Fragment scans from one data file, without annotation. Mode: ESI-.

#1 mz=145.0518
[56.963,54]
[85.930,14]
[87.925,26]
[100.934,100]
[100.953,94]
[101.136,6]
[101.940,13]
[103.920,23]
[106.943,23]
[115.921,33]

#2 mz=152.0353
[68.013,37]
[70.309,100]
[105.397,23]
[124.040,29]

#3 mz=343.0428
[69.183,4]
[78.959,29]
[96.969,100]

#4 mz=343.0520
[78.959,31]
[96.969,100]

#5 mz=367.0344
[83.014,5]
[125.024,100]
[367.034,44]

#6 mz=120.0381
[53.061,17]
[62.706,15]
[64.292,16]
[70.316,87]
[76.048,100]

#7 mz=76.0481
[58.037,20]
[71.565,5]
[71.708,5]
[72.520,3]
[76.048,100]

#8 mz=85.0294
[51.092,3]
[51.196,3]
[54.346,3]
[54.532,3]
[54.574,3]
[62.473,3]
[66.454,3]
[70.312,35]
[70.320,26]
[73.282,3]
[77.884,3]
[79.007,3]
[81.694,3]
[85.029,100]

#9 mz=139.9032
[69.635,5]
[69.642,2]
[71.739,7]
[94.859,1]
[95.904,1]
[97.159,1]
[139.904,100]

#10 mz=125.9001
[56.551,11]
[57.367,16]
[61.988,86]
[67.299,16]
[69.370,14]
[69.768,100]
[69.910,16]
[70.633,80]
[74.408,12]
[78.458,16]
[82.461,15]
[82.575,14]
[85.834,14]

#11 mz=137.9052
[69.993,1]
[70.929,1]
[94.917,3]
[108.022,10]
[137.905,100]

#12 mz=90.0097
[69.901,1]
[90.010,100]
